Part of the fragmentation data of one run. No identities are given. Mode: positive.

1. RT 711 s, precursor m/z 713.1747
117.089, 1000
157.120, 373
313.193, 364
361.215, 371
395.247, 509
409.258, 424
419.255, 673
424.265, 439
438.281, 397
447.284, 448
453.288, 546
467.306, 555
477.295, 542
482.305, 346
496.321, 424
505.326, 526
511.325, 358
563.371, 475
667.443, 442
667.778, 365
679.445, 485
709.461, 466

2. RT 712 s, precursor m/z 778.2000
81.029, 390
99.079, 652
117.088, 896
157.119, 614
175.130, 713
233.172, 540
371.231, 374
409.263, 420
431.264, 485
446.284, 380
447.285, 557
460.298, 475
496.316, 397
505.330, 441
525.339, 350
576.373, 432
621.420, 580
723.468, 367
737.490, 473
774.844, 553
775.175, 1000
775.507, 682

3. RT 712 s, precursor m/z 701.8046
90.975, 33
99.076, 41
117.088, 51
157.119, 31
158.961, 72
175.128, 38
226.948, 163
389.243, 38
402.260, 58
409.259, 33
438.273, 32
438.788, 31
447.287, 33
460.287, 59
489.317, 42
518.325, 33
621.409, 46
679.449, 47
682.122, 52
682.454, 52
685.191, 37
701.802, 1000

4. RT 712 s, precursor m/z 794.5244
99.079, 43
117.090, 47
157.121, 29
175.132, 55
216.924, 32
226.949, 62
363.195, 26
367.214, 27
409.264, 57
438.272, 34
454.278, 28
467.295, 29
479.272, 28
483.297, 38
505.331, 34
512.324, 29
577.368, 27
621.394, 28
628.394, 35
679.458, 26
716.478, 35
794.526, 1000

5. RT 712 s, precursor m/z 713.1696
117.089, 862
175.129, 717
380.239, 643
389.245, 676
395.246, 659
402.252, 573
409.260, 636
419.254, 681
424.265, 851
438.278, 824
447.287, 871
453.283, 670
482.309, 1000
505.324, 696
511.328, 638
540.343, 671
563.371, 612
593.377, 600
621.407, 657
651.423, 715
679.449, 670
709.456, 783

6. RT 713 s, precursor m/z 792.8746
87.042, 800
117.088, 1000
157.121, 500
158.963, 448
175.131, 574
177.117, 448
226.948, 981
233.170, 833
371.229, 604
389.248, 615
489.303, 533
490.308, 452
526.331, 541
563.362, 522
595.355, 485
621.410, 485
665.435, 585
679.446, 537
716.488, 556
725.454, 467
737.499, 637
764.174, 481

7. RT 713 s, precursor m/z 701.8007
90.974, 31
115.073, 36
117.090, 45
157.119, 31
158.961, 44
226.948, 116
409.264, 27
409.768, 40
431.779, 27
433.268, 31
438.272, 32
447.281, 57
460.296, 41
467.301, 41
489.316, 31
491.312, 28
496.324, 39
505.324, 32
518.341, 36
549.353, 37
679.447, 38
701.802, 1000

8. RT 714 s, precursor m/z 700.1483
117.089, 966
157.120, 499
158.962, 880
226.948, 1000
389.241, 528
402.254, 721
431.268, 426
447.283, 494
460.290, 682
467.304, 641
489.320, 460
505.326, 499
563.364, 536
607.394, 626
621.411, 482
665.431, 624
679.457, 533
696.797, 611
696.948, 763
697.133, 834
697.457, 851
697.803, 428

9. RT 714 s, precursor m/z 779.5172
99.079, 50
117.089, 66
157.121, 37
175.128, 41
177.109, 33
226.950, 32
380.230, 33
389.246, 54
403.243, 31
431.272, 33
432.263, 32
438.280, 38
467.301, 38
475.296, 32
489.313, 37
496.323, 37
505.324, 36
518.336, 31
607.388, 32
679.446, 34
730.816, 36
779.519, 1000

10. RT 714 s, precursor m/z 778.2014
99.078, 586
117.090, 1000
157.120, 522
175.131, 814
186.120, 645
233.170, 800
380.243, 497
431.275, 739
438.280, 592
461.280, 578
467.296, 572
505.329, 645
554.367, 425
621.405, 614
665.433, 433
679.449, 497
681.431, 461
723.472, 444
737.485, 578
774.500, 480
774.836, 575
775.509, 469

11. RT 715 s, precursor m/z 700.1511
115.076, 470
117.088, 1000
158.963, 793
175.131, 504
226.949, 821
373.232, 546
375.231, 517
402.252, 570
409.262, 553
431.278, 703
433.268, 696
438.275, 597
447.283, 572
460.298, 439
467.301, 576
505.335, 466
518.336, 567
549.356, 490
563.367, 515
665.433, 515
696.699, 447
697.128, 470

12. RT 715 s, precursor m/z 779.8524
117.090, 35
157.097, 30
226.950, 29
389.242, 43
432.266, 46
433.272, 29
438.289, 38
438.788, 31
460.295, 32
467.321, 29
489.307, 31
496.318, 30
505.327, 46
519.323, 37
525.841, 33
549.348, 29
563.371, 31
679.447, 37
680.450, 31
723.463, 30
737.477, 34
779.852, 1000

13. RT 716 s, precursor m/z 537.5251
162.993, 56
281.292, 136
282.275, 1000
283.278, 213
299.301, 224
300.303, 38
537.523, 48

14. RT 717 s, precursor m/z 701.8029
117.089, 32
157.119, 34
158.961, 47
226.949, 65
373.233, 32
375.231, 29
380.239, 32
389.245, 43
402.255, 27
409.258, 35
431.275, 42
433.270, 35
438.286, 39
447.285, 35
460.295, 33
467.304, 37
489.316, 26
489.817, 30
505.323, 28
621.414, 28
679.444, 35
701.803, 1000

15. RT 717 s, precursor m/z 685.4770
117.088, 195
157.123, 131
175.134, 161
226.948, 126
380.238, 170
389.244, 212
409.263, 180
438.282, 139
447.288, 201
467.305, 118
496.317, 141
505.325, 126
563.367, 158
621.407, 161
667.446, 217
679.450, 194
681.941, 157
682.123, 594
682.194, 198
682.453, 1000
682.787, 399
683.124, 288

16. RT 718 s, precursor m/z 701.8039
117.090, 40
158.963, 32
175.131, 30
226.950, 38
375.230, 33
389.248, 25
402.257, 34
409.261, 38
431.277, 39
433.272, 32
438.282, 24
447.288, 31
460.298, 25
467.303, 31
489.817, 23
496.322, 27
505.328, 26
547.359, 24
549.350, 23
563.370, 27
607.389, 24
701.804, 1000

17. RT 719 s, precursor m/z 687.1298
117.090, 38
158.960, 35
175.132, 46
380.241, 43
389.246, 58
409.265, 63
438.284, 56
447.286, 85
467.297, 51
496.322, 46
505.328, 75
525.343, 46
563.365, 89
621.408, 75
667.449, 65
667.785, 70
679.457, 59
680.453, 35
684.947, 78
685.203, 107
685.453, 75
687.129, 1000

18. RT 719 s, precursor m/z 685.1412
117.088, 208
175.131, 250
233.173, 177
351.223, 192
380.244, 223
389.242, 216
409.262, 306
409.765, 177
438.282, 273
447.285, 425
467.301, 251
496.323, 238
496.823, 197
505.328, 392
563.371, 290
621.407, 385
679.448, 365
682.123, 537
682.192, 285
682.455, 1000
682.794, 439
683.119, 226

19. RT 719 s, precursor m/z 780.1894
117.089, 58
151.082, 65
157.121, 51
179.113, 45
226.951, 57
432.263, 59
438.284, 59
438.784, 52
447.286, 69
460.292, 67
497.313, 46
505.329, 59
519.829, 55
525.346, 59
548.350, 45
563.375, 56
607.391, 46
621.414, 53
679.459, 60
737.492, 71
738.493, 47
780.188, 1000

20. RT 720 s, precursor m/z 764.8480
117.089, 69
175.132, 62
186.123, 41
226.948, 52
380.242, 53
389.245, 63
409.261, 87
438.283, 118
438.787, 49
447.287, 62
467.303, 78
468.296, 43
496.324, 46
496.828, 54
505.328, 58
525.344, 71
554.366, 73
563.367, 41
621.407, 55
679.450, 68
737.494, 69
764.849, 1000

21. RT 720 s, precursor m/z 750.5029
99.079, 34
117.087, 34
157.120, 44
175.131, 40
226.948, 63
331.204, 37
395.246, 33
405.237, 31
417.265, 37
446.279, 54
447.288, 39
467.299, 40
504.319, 30
504.822, 34
505.324, 30
621.411, 55
695.447, 30
701.462, 46
701.806, 49
702.132, 51
737.498, 41
750.504, 1000

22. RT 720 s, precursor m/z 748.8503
115.075, 281
117.090, 818
175.130, 239
226.949, 365
233.172, 570
388.236, 352
419.252, 311
447.283, 355
453.285, 256
475.305, 246
533.851, 306
547.357, 313
679.448, 328
701.471, 463
701.799, 417
702.143, 270
737.495, 324
745.171, 267
745.498, 871
745.836, 1000
746.167, 950
746.505, 615

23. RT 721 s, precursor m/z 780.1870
99.079, 45
115.074, 40
117.089, 75
175.130, 46
226.949, 41
351.221, 56
374.223, 42
403.247, 41
409.263, 59
409.767, 43
410.260, 40
432.266, 46
460.797, 39
461.289, 58
490.306, 51
496.323, 52
505.324, 50
525.349, 54
548.347, 60
664.435, 38
679.440, 40
780.188, 1000

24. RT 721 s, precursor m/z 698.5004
117.089, 719
158.962, 701
175.131, 808
226.947, 858
389.248, 651
402.251, 695
409.259, 586
431.272, 746
438.285, 858
438.784, 566
447.286, 763
460.298, 636
467.303, 596
489.316, 633
491.314, 473
518.335, 488
549.357, 503
607.394, 525
665.435, 521
696.454, 956
696.701, 1000
696.962, 806

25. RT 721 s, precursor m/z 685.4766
117.090, 583
175.130, 621
313.196, 361
351.220, 385
380.242, 678
389.245, 848
409.262, 801
409.766, 395
438.285, 924
438.784, 489
447.287, 1000
467.303, 755
467.808, 402
496.325, 486
496.827, 486
505.332, 730
525.345, 416
554.369, 353
563.369, 933
621.414, 439
679.451, 818
682.456, 765

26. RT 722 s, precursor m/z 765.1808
226.950, 43
380.241, 60
389.246, 51
409.264, 83
409.764, 49
438.280, 106
438.786, 50
439.277, 57
447.288, 75
467.306, 111
467.802, 42
496.328, 64
496.826, 66
497.320, 42
505.326, 66
525.344, 71
525.849, 40
554.363, 50
554.868, 44
679.451, 60
737.494, 61
765.182, 1000

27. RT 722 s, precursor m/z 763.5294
99.079, 516
117.090, 951
157.120, 346
175.132, 507
226.949, 439
380.244, 575
389.247, 538
409.265, 775
438.282, 689
438.787, 416
447.286, 706
467.300, 1000
496.325, 741
505.330, 644
525.346, 654
525.849, 384
554.363, 392
563.370, 574
583.384, 352
621.414, 582
679.450, 726
737.491, 722

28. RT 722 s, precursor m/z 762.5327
99.079, 626
117.089, 840
175.131, 686
186.122, 440
233.173, 623
380.240, 572
389.245, 465
409.263, 1000
438.284, 779
439.276, 462
447.289, 821
467.305, 784
467.805, 537
496.325, 695
496.826, 507
505.326, 584
525.342, 438
554.366, 502
563.371, 463
621.409, 579
679.449, 673
737.492, 585

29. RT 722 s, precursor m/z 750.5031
115.074, 23
226.950, 52
233.174, 31
389.240, 24
409.260, 25
417.262, 54
438.283, 25
446.277, 37
447.288, 33
475.298, 53
475.808, 26
496.322, 26
504.321, 26
505.331, 34
563.373, 24
591.385, 27
621.409, 49
679.455, 33
701.471, 44
701.801, 52
737.492, 35
750.503, 1000

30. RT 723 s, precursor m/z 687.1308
99.079, 30
117.090, 57
175.131, 29
331.207, 29
380.242, 48
389.247, 52
409.264, 69
409.766, 33
438.285, 71
438.787, 35
447.289, 63
467.305, 64
496.324, 58
505.328, 54
525.347, 53
554.367, 33
563.370, 59
621.415, 60
679.452, 64
680.460, 28
685.452, 47
687.130, 1000

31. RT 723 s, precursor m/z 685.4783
117.089, 568
175.132, 350
186.122, 311
351.222, 396
371.238, 375
380.243, 812
389.248, 594
409.262, 609
409.765, 331
438.282, 565
447.289, 729
467.306, 713
467.804, 308
496.324, 693
505.327, 691
525.345, 334
525.849, 353
554.361, 443
563.371, 575
621.408, 625
679.453, 1000
680.457, 359

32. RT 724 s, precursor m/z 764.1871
117.090, 137
175.131, 70
226.948, 82
233.171, 75
380.243, 112
389.247, 91
409.264, 160
409.763, 79
438.283, 181
438.787, 88
447.289, 133
467.305, 155
496.328, 116
505.329, 86
525.346, 105
525.845, 98
554.366, 74
563.371, 121
621.414, 103
679.455, 100
737.492, 111
764.185, 1000

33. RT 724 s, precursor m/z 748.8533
87.044, 515
117.089, 797
157.121, 607
175.133, 1000
226.954, 598
233.172, 502
388.240, 421
389.243, 474
417.261, 646
438.282, 609
446.277, 573
447.289, 556
475.300, 412
505.333, 406
621.411, 485
679.448, 425
701.467, 558
701.807, 485
737.498, 583
745.166, 436
745.493, 429
745.834, 447

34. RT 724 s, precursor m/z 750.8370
99.079, 45
117.090, 71
157.118, 44
175.131, 69
226.952, 56
388.242, 50
409.264, 51
417.261, 72
424.269, 48
438.285, 48
446.282, 57
447.288, 62
467.811, 45
475.300, 45
475.811, 51
504.326, 48
505.324, 52
563.370, 50
679.449, 48
701.474, 53
701.807, 48
750.838, 1000

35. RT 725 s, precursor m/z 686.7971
117.090, 33
175.131, 41
186.123, 29
313.198, 30
371.238, 30
380.245, 52
389.248, 58
409.266, 55
438.282, 74
438.786, 33
447.290, 79
467.306, 71
467.807, 43
496.329, 37
505.330, 64
525.347, 34
563.367, 53
621.412, 65
679.455, 65
680.455, 30
685.201, 32
686.797, 1000

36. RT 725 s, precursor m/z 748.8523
117.090, 413
157.121, 458
175.132, 1000
226.950, 646
233.174, 705
388.240, 469
389.246, 759
438.284, 665
447.290, 554
475.304, 764
482.311, 434
505.333, 523
521.329, 425
533.342, 521
621.407, 483
637.413, 538
679.449, 441
695.444, 415
701.813, 587
737.495, 443
745.503, 773
745.830, 719

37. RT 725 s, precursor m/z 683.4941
87.043, 290
117.091, 451
175.130, 567
186.123, 309
313.200, 293
351.220, 333
371.236, 283
380.244, 468
389.246, 635
409.265, 613
409.764, 349
438.284, 1000
438.785, 504
447.288, 715
467.305, 854
467.808, 420
496.329, 412
505.326, 625
525.350, 378
563.371, 476
621.413, 878
679.455, 753

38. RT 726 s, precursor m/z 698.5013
117.091, 554
158.962, 521
175.132, 360
226.949, 1000
373.235, 365
375.231, 351
380.243, 327
389.247, 321
431.280, 365
447.284, 436
460.292, 363
489.319, 606
491.314, 417
496.327, 349
549.360, 395
607.396, 453
621.408, 432
665.436, 362
679.455, 378
696.452, 767
696.708, 756
696.959, 792

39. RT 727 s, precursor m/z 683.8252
117.089, 466
175.132, 536
313.198, 341
351.224, 344
380.244, 479
389.249, 691
409.265, 806
409.765, 362
438.286, 1000
438.787, 349
447.290, 908
467.305, 703
467.808, 313
496.328, 508
505.330, 906
506.338, 341
525.349, 600
525.845, 333
554.367, 339
563.371, 621
621.417, 581
679.458, 928

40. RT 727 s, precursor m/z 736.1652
117.090, 78
157.120, 55
158.962, 89
226.950, 237
389.251, 63
395.247, 57
419.259, 75
424.271, 86
447.285, 67
453.291, 61
453.790, 56
467.810, 58
482.815, 56
511.333, 78
686.804, 134
687.135, 103
687.472, 65
696.960, 51
709.474, 64
732.986, 105
733.246, 66
736.165, 1000

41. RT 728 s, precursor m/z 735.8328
117.090, 61
157.121, 42
158.963, 40
226.950, 170
409.263, 46
419.265, 39
424.772, 34
447.295, 43
453.292, 51
467.307, 51
482.312, 52
496.331, 37
505.335, 37
511.335, 32
554.369, 40
679.456, 50
686.800, 40
687.132, 68
687.474, 46
709.464, 32
732.988, 60
735.832, 1000

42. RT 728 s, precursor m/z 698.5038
90.975, 344
117.091, 449
158.963, 566
175.131, 309
226.950, 1000
380.251, 307
389.249, 375
402.255, 385
409.263, 431
431.281, 495
431.782, 353
433.277, 338
438.287, 292
447.290, 560
489.320, 388
496.326, 395
563.370, 333
621.410, 417
679.451, 419
696.453, 612
696.706, 552
696.958, 531

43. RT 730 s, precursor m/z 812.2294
115.074, 711
117.090, 989
158.962, 1000
175.131, 589
216.921, 883
226.950, 928
395.248, 772
438.287, 750
447.289, 989
460.295, 828
467.309, 594
482.316, 572
504.324, 550
505.333, 594
598.395, 611
621.435, 739
737.505, 978
764.857, 639
795.531, 789
808.869, 622
809.208, 989
809.552, 794

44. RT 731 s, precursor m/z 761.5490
99.079, 460
117.092, 693
158.964, 484
175.134, 487
186.123, 443
226.951, 1000
351.222, 458
389.250, 565
409.264, 769
438.282, 766
438.790, 491
447.290, 526
467.302, 964
496.328, 664
505.331, 453
525.351, 875
554.367, 586
679.449, 479
735.496, 859
735.833, 807
736.165, 475
737.500, 609

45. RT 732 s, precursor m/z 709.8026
158.963, 97
200.952, 109
226.950, 150
496.335, 48
541.349, 45
686.800, 833
687.138, 1000
687.406, 74
687.471, 559
687.803, 231
688.130, 170
706.142, 103
706.469, 66
706.818, 68
707.139, 58
707.465, 100
707.721, 112
707.964, 114
708.227, 122

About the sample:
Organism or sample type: Rattus norvegicus
Instrument: impact
Method: C18 reversed-phase UHPLC, positive mode, Bruker maXis Impact
Material: cecal content
Accession: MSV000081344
